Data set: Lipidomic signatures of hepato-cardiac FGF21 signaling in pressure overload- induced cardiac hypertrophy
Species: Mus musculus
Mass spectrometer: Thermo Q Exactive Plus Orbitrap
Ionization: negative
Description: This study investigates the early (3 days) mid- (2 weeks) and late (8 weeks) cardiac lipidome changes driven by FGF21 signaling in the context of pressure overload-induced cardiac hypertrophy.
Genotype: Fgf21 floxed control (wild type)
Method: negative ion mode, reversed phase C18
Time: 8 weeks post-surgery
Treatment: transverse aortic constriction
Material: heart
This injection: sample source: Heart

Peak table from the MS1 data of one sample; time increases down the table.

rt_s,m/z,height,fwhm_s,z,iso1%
402,300.992,6.5e4,25,-,-
403,236.930,1.5e5,27,-,-
403,204.989,8.9e4,12,-,-
403,162.887,7.8e4,30,-,-
403,551.034,6.9e4,28,-,-
403,419.033,6.9e4,30,-,-
403,421.012,6.5e4,5,-,-
403,235.108,6.0e4,28,-,-
404,373.011,9.1e4,29,-,-
404,245.004,7.4e4,37,-,-
405,708.498,1.6e5,8,1,43
405,355.020,1.0e5,35,-,-
405,403.022,6.4e4,11,-,-
406,942.554,1.3e5,12,-,-
406,349.013,9.2e4,14,-,-
406,822.567,6.3e4,8,-,-
406,187.097,6.1e4,19,-,-
406,474.286,8.3e4,33,-,-
406,284.997,6.9e4,30,-,-
406,210.848,6.8e4,9,-,-
406,269.002,6.1e4,4,-,-
406,689.063,6.0e4,8,-,-
406,483.009,6.0e4,12,-,-
407,178.858,1.4e5,4,-,-
407,894.551,1.1e5,14,1,55
407,243.077,1.1e5,28,-,-
407,180.988,7.6e4,27,-,-
407,415.022,6.9e4,31,-,-
407,207.004,6.5e4,32,-,-
407,182.986,6.3e4,24,-,-
407,964.467,6.1e4,9,1,68
407,389.006,6.0e4,17,-,-
408,948.471,2.8e5,10,1,62
408,768.556,2.7e5,9,1,36
408,977.507,1.7e5,11,1,55
408,170.986,1.2e5,31,-,-
408,943.557,8.9e4,12,-,-
408,509.044,8.2e4,11,-,-
408,433.012,6.7e4,29,-,-
408,423.008,6.6e4,7,-,-
408,421.012,6.3e4,19,-,-
408,603.047,6.2e4,23,-,-
408,224.998,5.9e4,10,-,-
409,887.437,2.8e5,8,-,-
409,916.390,2.4e5,6,1,31
409,845.567,1.8e5,10,1,50
409,914.389,1.8e5,5,1,81
409,913.390,1.7e5,6,-,-
409,1026.427,1.4e5,8,1,36
409,910.390,1.3e5,5,-,-
409,854.429,1.3e5,7,1,62
409,886.440,9.7e4,8,-,-
409,805.504,7.2e4,7,-,-
409,1024.426,7.1e4,8,1,95
409,1023.427,6.1e4,9,-,-
409,797.535,4.1e5,9,1,62
409,976.507,9.6e4,9,-,-
409,1478.025,9.0e4,4,1,86
409,212.997,7.5e4,24,-,-
409,214.993,7.5e4,33,-,-
409,818.550,6.5e4,6,-,-
409,385.031,6.1e4,16,-,-
410,874.561,8.2e4,14,1,79
411,162.998,6.7e4,26,-,-
411,601.031,6.3e4,26,-,-
412,291.007,1.1e5,34,-,-
412,734.514,8.7e4,10,-,-
412,483.045,7.7e4,25,-,-
413,890.593,1.6e5,10,1,56
413,279.172,8.2e4,28,-,-
413,401.006,6.4e4,16,-,-
413,267.006,6.0e4,16,-,-
414,158.892,3.1e5,38,-,-
414,233.004,9.2e4,34,-,-
415,851.565,2.5e5,22,-,-
415,762.601,2.2e5,25,1,49
415,253.119,7.5e4,29,-,-
415,501.036,6.8e4,33,-,-
416,437.024,7.8e4,13,-,-
416,337.030,6.5e4,29,-,-
416,776.562,6.3e4,7,-,-
416,186.887,2.5e5,16,-,-
416,247.000,9.1e4,46,-,-
416,840.622,8.5e4,22,-,-
416,950.560,7.9e4,7,-,-
416,235.145,7.5e4,19,-,-
416,579.028,6.6e4,15,-,-
416,403.022,6.3e4,12,-,-
417,792.557,2.7e5,8,1,49
417,985.512,8.9e4,9,-,-
417,794.534,8.9e4,17,-,-
417,615.046,6.3e4,22,-,-
418,186.113,1.6e5,28,-,-
418,832.513,7.4e4,9,-,-
418,413.026,6.8e4,18,-,-
419,743.544,6.2e4,11,-,-
419,180.972,6.1e4,20,-,-
419,243.906,5.9e4,9,-,-
420,912.456,1.3e5,9,-,-
420,199.850,1.0e5,13,-,-
420,259.001,9.3e4,22,-,-
420,941.407,7.7e4,9,-,-
420,845.539,7.2e4,12,-,-
420,899.567,6.7e4,6,-,-
420,758.514,6.5e4,13,-,-
420,519.027,6.5e4,31,-,-
420,212.910,6.1e4,19,-,-
421,864.450,4.1e5,10,1,62
421,840.577,3.8e5,8,1,50
421,913.454,3.5e5,11,1,61
421,245.824,1.5e5,13,-,-
421,942.405,1.1e5,11,-,-
421,210.848,9.9e4,9,-,-
421,939.407,8.7e4,12,-,-
421,559.041,6.5e4,19,-,-
421,880.444,6.5e4,11,-,-
421,169.007,6.3e4,21,-,-
421,242.906,2.0e5,12,-,-
421,315.008,6.8e4,25,-,-
421,936.407,6.6e4,5,-,-
421,257.005,6.1e4,14,-,-
422,230.988,6.3e4,9,-,-
423,856.599,1.1e5,6,-,-
423,323.014,1.1e5,31,-,-
423,940.406,1.0e5,11,-,-
423,330.857,1.0e5,13,-,-
423,335.857,8.0e4,14,-,-
423,383.015,7.5e4,32,-,-
423,297.147,6.8e4,9,-,-
423,255.006,6.5e4,7,-,-
423,156.065,6.5e4,30,-,-
423,625.050,6.4e4,26,-,-
423,673.051,6.4e4,11,-,-
423,943.409,6.1e4,6,1,70
423,795.539,6.0e4,11,-,-
424,369.036,8.3e4,36,-,-
424,166.086,7.3e4,28,-,-
425,210.848,1.4e5,13,-,-
425,369.000,7.9e4,9,-,-
425,836.547,7.0e4,7,-,-
426,731.488,2.7e5,9,1,46
426,787.598,2.2e5,8,-,-
426,176.858,1.5e5,9,-,-
426,736.552,8.9e4,4,-,-
426,283.001,8.2e4,31,-,-
426,477.038,7.5e4,6,-,-
426,894.392,7.1e4,5,-,-
426,535.022,7.1e4,19,-,-
426,319.002,6.5e4,10,-,-
427,178.858,2.9e5,13,-,-
427,911.566,1.4e5,8,1,58
428,892.389,1.8e5,8,-,-
428,890.389,1.2e5,6,-,-
428,776.543,1.1e5,8,-,-
428,799.549,9.6e4,6,-,-
428,830.430,8.2e4,5,-,-
428,889.454,8.0e4,6,-,-
429,845.447,3.4e5,8,-,-
429,340.204,1.4e5,43,-,-
429,463.023,9.5e4,15,-,-
429,892.535,7.9e4,6,-,-
429,299.016,7.3e4,6,-,-
430,298.156,1.6e5,12,-,-
430,495.029,9.7e4,26,-,-
430,449.007,8.2e4,7,-,-
431,894.445,3.1e5,13,-,-
431,814.501,2.8e5,8,1,45
431,844.535,1.8e5,17,-,-
431,906.551,1.3e5,12,-,-
431,568.495,1.1e5,7,-,-
431,745.842,1.0e5,6,-,-
431,181.856,8.0e4,24,-,-
431,195.006,6.9e4,10,-,-
431,595.023,6.5e4,50,-,-
432,747.183,1.0e5,8,-,-
432,279.164,8.9e4,18,-,-
432,231.931,7.7e4,11,-,-
432,573.020,7.4e4,7,-,-
432,653.045,6.2e4,32,-,-
432,161.912,8.4e4,19,-,-
432,317.007,6.8e4,7,-,-
432,623.054,6.8e4,10,-,-
432,293.179,6.4e4,5,-,-
433,725.642,2.8e5,34,1,47
433,850.446,1.2e5,8,-,-
433,297.243,6.9e4,17,-,-
433,481.013,6.1e4,25,-,-
434,894.566,4.0e5,9,1,65
434,182.860,2.3e5,19,-,-
434,730.619,1.9e5,25,-,-
435,924.472,2.0e5,12,-,-
435,1488.043,1.1e5,6,1,86
435,184.858,9.5e4,24,-,-
435,192.988,7.6e4,30,-,-
435,609.038,7.3e4,58,-,-
436,369.000,7.3e4,27,-,-
436,477.038,6.7e4,4,-,-
436,675.047,6.3e4,8,-,-
436,501.036,5.9e4,12,-,-
436,179.856,1.3e5,19,-,-
